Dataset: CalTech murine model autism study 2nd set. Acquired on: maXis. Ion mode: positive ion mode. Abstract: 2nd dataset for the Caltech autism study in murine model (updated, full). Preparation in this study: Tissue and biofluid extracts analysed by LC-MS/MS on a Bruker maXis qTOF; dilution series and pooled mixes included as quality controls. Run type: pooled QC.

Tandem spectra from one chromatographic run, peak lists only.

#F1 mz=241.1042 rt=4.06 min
76.0414, 10%
107.0475, 13%
110.9770, 9%
111.0804, 13%
123.1177, 11%
124.0503, 12%
135.0718, 12%
149.1005, 9%
150.1315, 8%
155.0672, 19%
163.1178, 14%
165.0544, 68%
167.1096, 12%
178.1332, 9%
179.0682, 12%
181.0096, 11%
182.0507, 11%
190.9806, 5%
197.1182, 13%
199.1495, 9%
205.0782, 6%
220.0583, 15%
223.0566, 21%
224.0707, 12%
224.1319, 13%
228.0485, 11%
241.1045, 100%

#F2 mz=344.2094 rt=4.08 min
84.0869, 84%
85.0282, 53%
105.0328, 96%
109.0984, 60%
119.0863, 76%
120.0143, 67%
135.0801, 71%
137.0984, 60%
183.0992, 96%
202.1154, 56%
211.1259, 62%
213.1657, 62%
221.0604, 96%
229.1548, 71%
239.1258, 73%
261.1966, 91%
271.1716, 62%
285.0583, 56%
285.1522, 98%
289.1527, 100%
299.0870, 71%
301.0639, 78%
304.9249, 71%
310.1106, 78%
325.1940, 93%
327.2232, 58%
333.0935, 73%
342.2742, 62%

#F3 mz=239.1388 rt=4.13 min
79.0225, 11%
118.0628, 14%
120.0350, 10%
121.0330, 9%
134.0957, 54%
135.1021, 15%
139.9979, 9%
144.9956, 12%
148.0417, 10%
149.0541, 12%
156.9966, 9%
166.0907, 7%
172.9894, 11%
176.0791, 15%
181.0858, 9%
186.9313, 9%
193.1369, 8%
197.1259, 35%
206.0549, 10%
216.0647, 23%
220.0981, 10%
220.1372, 10%
221.1152, 16%
229.0386, 12%
230.1852, 6%
239.1363, 100%

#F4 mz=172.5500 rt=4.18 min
103.0561, 8%
103.9613, 5%
109.0962, 8%
113.9667, 13%
113.9865, 38%
114.1007, 9%
130.0650, 12%
131.0488, 100%
131.9969, 25%
132.0498, 15%
139.9490, 10%
141.0426, 12%
142.9900, 15%
145.0114, 10%
147.9711, 9%
149.9724, 8%
150.0141, 52%
155.0092, 11%
161.0220, 14%
161.0435, 31%
168.9911, 12%
170.9787, 9%

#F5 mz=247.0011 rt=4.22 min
85.0250, 5%
111.1159, 5%
125.9342, 4%
142.0627, 5%
143.0721, 5%
147.1176, 4%
151.0255, 4%
151.0404, 5%
161.0942, 3%
167.0458, 7%
167.0827, 7%
170.0075, 4%
170.0605, 84%
171.0627, 100%
172.0763, 6%
174.0527, 5%
177.1268, 4%
195.0173, 5%
203.1240, 4%
211.1516, 5%
212.0053, 5%
214.9868, 5%
223.1107, 5%
225.0046, 5%
228.1775, 4%
231.1294, 5%
245.2675, 7%
247.0009, 33%

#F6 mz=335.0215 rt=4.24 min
86.0945, 2%
110.0595, 2%
116.0747, 2%
137.0248, 3%
143.0284, 2%
145.0307, 2%
153.0630, 2%
170.0572, 3%
171.1133, 3%
176.0828, 2%
199.0816, 5%
200.0795, 2%
203.0254, 3%
209.0625, 3%
211.1315, 2%
227.0801, 4%
228.0716, 2%
248.9818, 2%
255.0653, 100%
256.0674, 22%
257.0405, 2%
259.1371, 3%
263.0797, 2%
273.0099, 2%
283.1693, 2%
333.1474, 3%
333.2060, 3%
335.0247, 37%

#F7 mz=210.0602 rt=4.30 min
83.0906, 12%
95.0470, 10%
98.9755, 18%
110.9759, 11%
123.0777, 14%
126.0399, 11%
126.9679, 10%
131.0040, 10%
133.9619, 17%
134.9933, 11%
144.9826, 10%
160.0390, 12%
164.0405, 12%
170.9933, 22%
173.0348, 14%
178.0105, 9%
178.0468, 18%
180.9805, 10%
187.0219, 13%
187.0453, 68%
193.1198, 10%
196.0517, 100%
196.2001, 13%
197.0299, 12%
197.0480, 9%
199.0606, 14%
202.0568, 9%
207.9904, 12%

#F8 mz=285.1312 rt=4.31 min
81.0669, 6%
84.0820, 6%
95.0195, 6%
97.0280, 7%
110.9845, 12%
118.0447, 7%
126.0117, 6%
129.1001, 7%
130.0668, 9%
147.1044, 5%
162.9388, 6%
168.0593, 9%
169.0313, 9%
171.0793, 10%
183.0846, 5%
185.0607, 7%
193.1228, 6%
197.0659, 7%
203.0590, 8%
217.0789, 6%
225.1246, 6%
233.1600, 8%
253.0389, 9%
253.1380, 11%
254.0678, 7%
265.1469, 6%
266.1277, 6%
285.1326, 100%

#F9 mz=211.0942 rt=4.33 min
95.0477, 14%
99.9898, 27%
112.0114, 17%
116.0769, 36%
121.0592, 19%
135.0800, 16%
141.0422, 26%
142.0853, 20%
151.0974, 18%
156.0502, 29%
172.0574, 19%
175.0124, 16%
176.0822, 24%
178.0606, 14%
179.0616, 21%
185.0324, 24%
187.0379, 21%
192.0793, 18%
192.1030, 38%
194.9933, 19%
195.0192, 19%
196.0519, 39%
196.9746, 11%
211.0979, 100%

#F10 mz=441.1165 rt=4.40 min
133.0686, 8%
134.0602, 5%
141.0198, 7%
149.0571, 6%
199.0210, 44%
225.0499, 6%
233.0371, 6%
237.1457, 8%
241.0500, 6%
243.1139, 7%
247.1166, 5%
263.1302, 5%
277.1261, 6%
284.9256, 7%
290.0828, 5%
303.0289, 6%
311.1084, 8%
336.4139, 6%
344.1442, 6%
381.2475, 5%
383.0634, 6%
383.1304, 5%
396.1140, 6%
399.1496, 6%
400.9301, 6%
415.9685, 7%
439.0688, 5%
441.1205, 100%

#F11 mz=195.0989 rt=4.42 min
79.0534, 7%
98.9910, 10%
135.0437, 6%
136.0437, 7%
153.0882, 7%
163.8938, 12%
168.0771, 14%
170.9623, 7%
170.9890, 10%
173.0402, 8%
188.9835, 6%
193.2072, 6%
195.0993, 100%

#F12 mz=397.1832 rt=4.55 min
144.9799, 7%
151.1127, 6%
163.0000, 6%
165.1250, 6%
197.1181, 5%
203.1820, 5%
211.0742, 8%
225.0997, 7%
234.2900, 8%
236.1396, 5%
248.1092, 5%
251.1260, 7%
261.3080, 6%
270.1316, 7%
278.1591, 8%
278.9486, 5%
288.1227, 6%
315.1318, 7%
316.0608, 4%
335.1864, 7%
337.1024, 5%
342.1681, 4%
353.9102, 4%
354.4232, 6%
355.0048, 6%
395.1646, 7%
395.1991, 6%
397.1812, 100%

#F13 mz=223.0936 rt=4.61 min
81.0705, 8%
135.0811, 14%
141.9600, 16%
159.9657, 18%
163.0007, 5%
176.9810, 7%
180.0732, 10%
182.9839, 9%
186.0494, 14%
199.9932, 7%
223.0954, 100%

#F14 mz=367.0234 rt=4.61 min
115.0667, 9%
125.9352, 11%
130.0771, 6%
133.1086, 5%
143.9477, 7%
144.0433, 7%
173.1201, 6%
181.0974, 5%
191.1437, 6%
193.0494, 5%
195.1188, 9%
203.1006, 6%
214.9987, 7%
246.9554, 6%
285.1210, 8%
287.0624, 70%
288.0690, 12%
299.0537, 8%
305.0748, 7%
312.2059, 8%
315.1989, 5%
317.2068, 6%
324.2335, 6%
329.2086, 6%
331.0938, 7%
348.0348, 5%
348.1831, 11%
367.0214, 100%

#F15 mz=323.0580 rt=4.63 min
107.0491, 53%
111.0220, 9%
122.0218, 12%
123.0439, 100%
124.0436, 14%
131.0525, 29%
133.0665, 43%
134.0307, 19%
144.0587, 10%
148.0397, 15%
150.0591, 11%
159.1168, 12%
164.1207, 14%
166.1311, 10%
178.0734, 10%
186.8073, 13%
202.9981, 32%
209.0808, 9%
220.1078, 20%
231.0193, 13%
239.0759, 10%
241.1963, 10%
257.1735, 15%
259.0910, 9%
265.0952, 10%
276.0476, 11%
305.1839, 12%
323.0547, 84%

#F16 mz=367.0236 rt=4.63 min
95.0873, 5%
125.9322, 4%
145.0949, 6%
148.0083, 6%
153.1170, 5%
171.1222, 6%
176.0854, 6%
182.0905, 5%
191.1384, 6%
195.0163, 5%
195.0749, 4%
210.0201, 8%
239.1658, 4%
264.9733, 5%
265.0682, 6%
284.0763, 6%
285.1614, 5%
287.0631, 44%
288.0680, 12%
290.3596, 5%
295.1222, 4%
303.0537, 7%
307.1636, 5%
347.1902, 4%
353.2398, 6%
365.1373, 4%
365.1929, 5%
367.0234, 100%

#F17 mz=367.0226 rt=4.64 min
113.0651, 6%
128.0193, 6%
130.0703, 7%
147.1201, 5%
191.1448, 6%
199.1195, 4%
217.8934, 5%
228.0900, 4%
231.0698, 8%
255.0623, 4%
270.0517, 5%
285.0760, 15%
287.0671, 16%
288.0754, 9%
299.1087, 5%
304.1521, 7%
305.0818, 10%
305.2244, 7%
305.2640, 5%
321.0486, 5%
329.2143, 5%
334.6526, 6%
338.0999, 6%
348.1814, 5%
349.9359, 6%
365.1349, 13%
365.1897, 5%
367.0274, 100%

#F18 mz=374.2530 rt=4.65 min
95.0848, 17%
97.1032, 13%
113.0597, 13%
136.1185, 12%
137.0606, 18%
153.1244, 31%
171.1393, 15%
194.9742, 15%
201.1671, 13%
203.0730, 10%
223.0854, 14%
251.0084, 10%
265.1834, 13%
274.1190, 21%
280.0176, 12%
281.1781, 13%
295.0658, 19%
306.0403, 12%
318.8292, 11%
327.3481, 23%
331.0185, 11%
333.0528, 13%
342.9700, 12%
353.0997, 14%
367.0284, 11%
372.1777, 15%
372.2571, 23%
374.2538, 100%

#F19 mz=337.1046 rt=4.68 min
83.0061, 9%
104.0567, 8%
123.0429, 23%
130.0199, 8%
151.1157, 7%
184.1113, 12%
201.0054, 7%
230.0824, 6%
252.0671, 9%
255.0660, 15%
257.1070, 16%
259.0952, 10%
259.1654, 8%
264.0337, 9%
268.0201, 10%
275.9586, 6%
289.0502, 9%
298.0555, 7%
299.1729, 12%
299.1988, 9%
313.1040, 8%
319.1514, 16%
320.2070, 18%
327.1789, 23%
335.1054, 9%
335.2161, 13%
335.2560, 8%
337.1064, 100%

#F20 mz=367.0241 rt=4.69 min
84.0714, 13%
113.0598, 9%
119.0831, 12%
123.0798, 44%
125.0833, 9%
146.9999, 15%
147.1135, 21%
171.0838, 21%
178.9610, 9%
206.1550, 19%
219.0862, 43%
229.1515, 14%
254.1363, 10%
254.1632, 15%
269.1868, 20%
283.0652, 13%
285.0844, 9%
287.0694, 27%
303.0587, 15%
305.0807, 12%
313.2187, 24%
317.1797, 10%
318.1960, 17%
333.1277, 10%
355.1111, 10%
365.1419, 18%
365.1943, 100%
367.0217, 81%

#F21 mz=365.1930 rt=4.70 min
84.0788, 9%
121.0638, 3%
123.0822, 13%
124.0831, 4%
147.1205, 5%
171.0794, 6%
175.1358, 3%
180.0920, 5%
206.1226, 3%
219.0864, 13%
220.0898, 4%
251.1322, 4%
254.1509, 13%
255.1538, 3%
265.0869, 4%
265.2039, 5%
270.0914, 6%
280.9502, 4%
287.0710, 4%
303.1781, 3%
317.1898, 12%
327.1986, 4%
334.9570, 4%
346.2099, 5%
363.1610, 11%
363.2161, 8%
363.3105, 4%
365.1920, 100%

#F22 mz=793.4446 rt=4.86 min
86.0950, 14%
159.1190, 8%
173.1283, 7%
184.0719, 4%
201.1229, 5%
209.1010, 4%
226.1236, 6%
229.1202, 7%
243.1091, 7%
243.1518, 5%
247.1301, 6%
272.2090, 3%
295.1260, 4%
297.1606, 4%
354.1761, 5%
360.2163, 4%
371.2200, 4%
542.3168, 5%
548.3109, 6%
548.7878, 8%
557.3027, 6%
670.3701, 11%
670.8956, 5%
671.3714, 7%
727.9293, 8%
753.0067, 4%
767.4313, 4%
793.4503, 100%

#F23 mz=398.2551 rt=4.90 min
79.0544, 9%
81.0705, 9%
93.0706, 11%
109.1027, 10%
135.0878, 10%
147.1164, 9%
159.1168, 9%
160.9283, 10%
177.0047, 9%
177.1265, 10%
216.9086, 10%
227.0168, 10%
253.2360, 10%
288.1582, 13%
316.0279, 16%
319.0533, 11%
319.1115, 9%
325.0946, 10%
325.2053, 13%
337.1104, 14%
360.2105, 9%
363.1212, 10%
371.2515, 10%
375.1613, 16%
389.1457, 9%
391.7853, 10%
394.0164, 14%
398.2523, 100%

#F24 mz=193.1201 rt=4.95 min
86.9908, 8%
99.9868, 9%
135.0437, 13%
141.9584, 6%
169.9486, 7%
175.0258, 10%
177.0132, 7%
177.0305, 8%
193.1175, 100%

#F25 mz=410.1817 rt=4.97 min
145.0948, 3%
154.0896, 3%
174.0934, 5%
175.0715, 5%
178.0815, 4%
188.1059, 4%
189.1262, 13%
189.2252, 5%
190.0879, 11%
204.1028, 5%
205.1070, 3%
207.1867, 4%
214.9857, 4%
216.1373, 4%
217.1232, 6%
218.1183, 23%
219.1196, 14%
234.1484, 65%
235.1560, 8%
236.1542, 4%
237.1516, 5%
280.8888, 3%
330.0051, 4%
333.1630, 4%
360.9037, 3%
377.0204, 4%
386.0363, 6%
410.1844, 100%

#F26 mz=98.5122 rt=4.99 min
86.0072, 13%
87.0026, 43%
96.0116, 34%
98.5121, 100%

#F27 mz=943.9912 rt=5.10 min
158.9509, 10%
163.0772, 9%
186.1216, 9%
223.1390, 7%
288.1534, 7%
303.1900, 11%
331.1596, 8%
382.1010, 10%
410.9145, 9%
479.2292, 11%
492.8507, 9%
534.8190, 12%
579.8329, 8%
594.8585, 9%
600.2781, 11%
612.9827, 10%
680.4432, 9%
684.8808, 10%
720.0096, 9%
732.8147, 9%
765.7711, 10%
815.0060, 8%
821.8675, 10%
855.4352, 11%
895.6113, 13%
940.8186, 9%
941.8402, 16%
943.9904, 100%

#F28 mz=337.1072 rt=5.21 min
91.0534, 5%
119.0843, 8%
137.0968, 4%
138.0892, 4%
164.0819, 4%
165.0919, 48%
184.0999, 17%
186.1368, 5%
206.0710, 7%
206.9795, 5%
207.0120, 6%
221.0055, 7%
246.7187, 6%
246.9332, 5%
248.9602, 4%
255.0618, 6%
259.1365, 4%
260.9441, 5%
261.1515, 14%
272.1328, 5%
276.1580, 7%
277.2162, 4%
283.1207, 5%
295.1486, 8%
317.1534, 6%
335.0199, 7%
335.2266, 16%
337.1055, 100%

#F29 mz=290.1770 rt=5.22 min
77.0079, 25%
81.0716, 9%
83.0166, 10%
94.0310, 100%
97.0631, 7%
121.1036, 10%
141.0936, 8%
144.0401, 12%
161.1029, 14%
177.0176, 14%
179.1272, 11%
180.1445, 10%
187.0753, 9%
192.9998, 9%
195.0763, 8%
226.1077, 11%
226.1428, 17%
233.0777, 8%
235.1163, 8%
259.0432, 12%
268.0487, 12%
270.0626, 9%
271.2085, 13%
273.1435, 12%
275.1299, 26%
276.1374, 10%
277.1151, 14%
290.1765, 93%

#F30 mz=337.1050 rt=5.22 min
80.9459, 7%
111.0459, 6%
138.0933, 3%
147.0474, 6%
165.0926, 14%
178.0942, 4%
199.0219, 4%
219.9844, 5%
223.1668, 5%
224.9301, 4%
236.9599, 3%
261.1523, 7%
265.0812, 4%
271.1734, 6%
272.1284, 4%
284.9301, 5%
292.9655, 4%
296.1231, 5%
296.1651, 5%
297.0031, 4%
301.1750, 5%
309.1068, 4%
327.1065, 5%
334.9914, 4%
335.1239, 4%
335.1565, 5%
335.2319, 9%
337.1022, 100%

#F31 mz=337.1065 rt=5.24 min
85.1000, 7%
90.9804, 7%
137.0569, 7%
145.0890, 9%
148.0891, 7%
151.1080, 7%
153.1297, 11%
208.9829, 9%
218.9392, 7%
235.0217, 8%
236.0701, 7%
255.0707, 6%
262.1161, 7%
269.0317, 6%
270.9121, 6%
275.0187, 9%
275.0942, 7%
276.9722, 7%
278.0424, 8%
278.0814, 8%
279.1416, 6%
287.1068, 11%
288.1168, 7%
290.1792, 8%
297.0007, 7%
319.1677, 8%
335.2261, 18%
337.1063, 100%

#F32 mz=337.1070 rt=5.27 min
131.0900, 5%
134.9998, 7%
140.0668, 5%
147.9863, 11%
150.0931, 8%
151.1111, 8%
153.0203, 6%
158.9637, 4%
161.0368, 7%
163.1086, 8%
194.9209, 12%
200.0467, 15%
208.0772, 14%
217.0085, 9%
228.9313, 11%
232.9268, 10%
237.0897, 9%
237.1539, 5%
250.9305, 12%
257.0662, 5%
259.1705, 6%
275.0623, 5%
277.2104, 7%
301.0656, 9%
308.1090, 5%
318.1718, 11%
335.2325, 4%
337.1046, 100%

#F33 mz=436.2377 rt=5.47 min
83.0890, 9%
105.0694, 9%
135.1098, 14%
137.0007, 11%
137.1322, 79%
138.1360, 12%
161.1323, 15%
162.1254, 14%
177.9934, 12%
179.1446, 35%
222.9362, 9%
222.9683, 10%
237.0422, 11%
250.9408, 21%
257.1555, 37%
259.1540, 11%
268.1503, 9%
271.8046, 11%
274.0392, 19%
274.1816, 100%
275.1579, 9%
293.1384, 12%
300.9031, 9%
305.0048, 11%
306.0645, 9%
357.0547, 15%
376.8848, 10%
436.2420, 46%

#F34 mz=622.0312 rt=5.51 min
181.1094, 13%
248.9846, 9%
250.1385, 7%
253.8666, 9%
267.9306, 8%
290.9190, 11%
302.9297, 9%
338.8235, 7%
349.9698, 9%
350.8826, 7%
356.9547, 9%
376.8889, 11%
377.1203, 8%
385.1711, 7%
389.9001, 7%
409.1698, 12%
422.2028, 7%
433.0692, 9%
435.9843, 7%
440.9421, 9%
529.1381, 7%
540.0255, 12%
540.8716, 7%
558.0051, 11%
559.0175, 7%
561.1875, 8%
577.0536, 8%
622.0313, 100%

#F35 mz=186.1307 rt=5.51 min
75.0254, 19%
84.9616, 5%
112.9875, 12%
113.0662, 12%
114.9763, 12%
115.9361, 12%
117.9787, 21%
120.9822, 10%
127.0965, 15%
137.1371, 16%
141.9590, 6%
143.0946, 9%
143.9948, 8%
145.0986, 16%
153.0742, 13%
162.9742, 10%
162.9996, 10%
163.1149, 100%
163.9402, 9%
164.1148, 25%
168.9550, 23%
181.1239, 70%
183.0190, 10%
186.1284, 67%

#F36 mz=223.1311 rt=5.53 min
96.0193, 10%
99.9761, 6%
107.0858, 6%
116.9314, 9%
131.0909, 11%
141.9501, 7%
153.0911, 5%
157.9767, 9%
159.1175, 7%
159.9706, 14%
163.1487, 11%
167.1029, 8%
177.9768, 7%
181.9816, 9%
188.0044, 16%
199.0872, 12%
199.9907, 9%
200.0939, 11%
210.1370, 9%
223.1311, 100%

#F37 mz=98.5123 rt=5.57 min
82.9969, 11%
87.0065, 92%
94.0732, 11%
95.0181, 41%
96.0082, 100%

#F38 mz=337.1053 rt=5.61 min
93.0733, 6%
97.0291, 10%
116.9788, 8%
148.9712, 10%
193.0021, 7%
201.0265, 7%
208.1133, 10%
211.1401, 13%
215.9588, 6%
216.9182, 8%
218.2097, 16%
232.9284, 5%
242.1402, 10%
248.0239, 12%
250.9429, 12%
264.0744, 13%
268.9060, 11%
276.9823, 7%
278.1457, 12%
286.8613, 7%
295.7347, 7%
326.1589, 10%
335.1417, 10%
335.1726, 9%
335.2040, 12%
337.1053, 100%

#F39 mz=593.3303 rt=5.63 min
134.9993, 5%
203.0544, 5%
212.9650, 5%
237.1127, 5%
282.8894, 4%
300.9388, 4%
324.9007, 6%
335.0200, 4%
337.1036, 5%
338.8761, 5%
339.0662, 5%
370.7815, 5%
394.8628, 5%
407.8026, 5%
417.2525, 6%
422.1016, 4%
423.3803, 7%
442.2194, 5%
452.1850, 4%
480.2641, 6%
488.8900, 5%
494.9209, 5%
499.4860, 8%
548.8292, 4%
552.7708, 5%
566.1388, 5%
583.7665, 4%
593.3284, 100%

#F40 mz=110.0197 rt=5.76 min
87.0028, 100%
95.0121, 32%
96.0092, 65%
98.0174, 30%
98.0300, 41%
99.0129, 23%

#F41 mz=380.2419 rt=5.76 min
85.0284, 11%
105.0456, 6%
117.0751, 14%
119.0893, 5%
149.0606, 4%
149.0990, 4%
158.9611, 4%
159.0967, 4%
163.0234, 6%
205.1063, 4%
220.8493, 6%
229.8126, 8%
232.1162, 21%
233.1318, 4%
249.1467, 4%
254.9497, 5%
277.1194, 5%
294.9609, 5%
298.8905, 5%
312.9127, 6%
319.0536, 4%
327.1587, 3%
337.1967, 4%
340.8994, 4%
355.0202, 4%
355.1341, 4%
356.0249, 7%
380.2445, 100%

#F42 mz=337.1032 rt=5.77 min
98.9924, 15%
117.0901, 10%
123.0470, 9%
135.0759, 12%
147.0822, 6%
158.9681, 23%
166.0501, 7%
172.9599, 8%
181.1010, 6%
195.1397, 8%
203.0672, 9%
216.0695, 7%
217.0048, 11%
221.0740, 6%
221.1176, 7%
232.9094, 7%
233.0831, 10%
244.9646, 7%
259.1695, 7%
276.0142, 12%
278.9838, 8%
284.1087, 7%
284.9805, 9%
296.9406, 14%
298.9233, 6%
306.1294, 11%
335.2104, 9%
337.1032, 100%

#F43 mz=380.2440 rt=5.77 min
79.0573, 10%
83.0214, 11%
85.0268, 4%
91.0536, 6%
115.0535, 10%
117.0627, 6%
159.1176, 11%
159.9687, 9%
171.1161, 6%
173.0432, 7%
173.1306, 6%
173.9837, 9%
189.1158, 4%
214.2194, 11%
232.1197, 34%
258.1567, 6%
294.9720, 6%
295.9713, 6%
301.0383, 5%
301.1277, 5%
318.9412, 5%
319.1538, 6%
320.9036, 6%
337.1940, 5%
340.8575, 5%
368.0051, 5%
376.9000, 5%
380.2448, 100%

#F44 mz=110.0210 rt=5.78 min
77.9836, 13%
87.0043, 100%
88.0059, 17%
96.0087, 80%
99.0116, 39%
99.9395, 7%
107.0314, 23%

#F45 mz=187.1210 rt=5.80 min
84.9592, 7%
98.9904, 8%
119.9733, 4%
127.0375, 13%
143.0775, 18%
145.9481, 9%
146.9494, 15%
147.0548, 13%
153.9562, 8%
157.0739, 11%
158.9651, 5%
163.0022, 24%
163.1171, 12%
181.9534, 20%
185.0020, 7%
187.1183, 100%

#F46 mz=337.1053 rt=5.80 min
135.0827, 6%
203.0098, 11%
219.2052, 8%
223.1239, 6%
232.9244, 5%
240.0661, 8%
242.9091, 7%
243.9033, 7%
249.0047, 7%
249.1527, 8%
250.9389, 7%
279.0323, 8%
288.1469, 8%
318.0902, 6%
320.9787, 7%
326.9757, 12%
335.1759, 10%
335.2091, 7%
337.1088, 100%

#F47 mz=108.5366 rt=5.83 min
76.9995, 41%
87.0026, 70%
95.0099, 85%
96.0100, 100%
98.0201, 24%

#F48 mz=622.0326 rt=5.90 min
80.9490, 7%
167.0122, 5%
177.1723, 8%
181.9646, 7%
224.7473, 6%
242.9538, 6%
243.9411, 6%
247.9303, 5%
285.9638, 5%
320.7326, 7%
337.0207, 6%
347.9626, 5%
351.9608, 7%
352.9411, 12%
384.8856, 6%
391.9777, 8%
395.9644, 5%
397.8344, 5%
458.9910, 5%
470.9545, 6%
507.5040, 8%
522.9186, 6%
529.1329, 6%
540.0079, 8%
540.9958, 5%
542.0123, 5%
608.8527, 5%
622.0292, 100%

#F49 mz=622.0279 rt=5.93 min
158.9044, 8%
175.0335, 7%
229.9160, 8%
241.9262, 5%
245.9322, 7%
248.9190, 5%
256.8637, 11%
291.9688, 6%
316.9413, 6%
339.9406, 5%
351.9593, 6%
360.8213, 7%
368.9682, 6%
382.8939, 7%
406.4932, 5%
407.1371, 10%
419.8452, 7%
431.1349, 8%
440.0620, 7%
455.9831, 10%
457.9760, 6%
475.9858, 6%
512.8697, 6%
540.0242, 8%
558.0079, 8%
558.8191, 8%
564.2051, 6%
622.0229, 100%

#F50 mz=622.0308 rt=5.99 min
132.9828, 10%
143.0499, 6%
158.9658, 8%
206.9721, 6%
207.0272, 9%
212.9212, 9%
229.9589, 5%
245.9422, 12%
252.9276, 7%
262.7748, 6%
269.9320, 6%
285.9622, 7%
286.0829, 7%
312.9901, 7%
329.9589, 6%
408.2627, 6%
432.9918, 6%
445.7664, 6%
455.0307, 8%
455.9888, 6%
490.8156, 7%
494.1686, 9%
503.7593, 7%
514.9686, 7%
539.9977, 6%
543.0065, 6%
558.0125, 10%
622.0305, 100%

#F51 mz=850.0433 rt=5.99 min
83.0224, 15%
210.9593, 12%
210.9924, 11%
223.1572, 10%
226.1601, 22%
243.1206, 12%
249.1160, 12%
262.1219, 10%
267.9976, 18%
296.1587, 10%
313.1823, 16%
326.9176, 11%
333.0713, 13%
448.7909, 13%
502.1651, 15%
523.1073, 13%
523.9545, 13%
543.9590, 17%
544.9523, 14%
565.3468, 15%
617.7957, 12%
675.9771, 26%
693.8778, 10%
808.0050, 100%
809.0030, 15%
809.0734, 16%
817.4327, 12%
850.0435, 26%
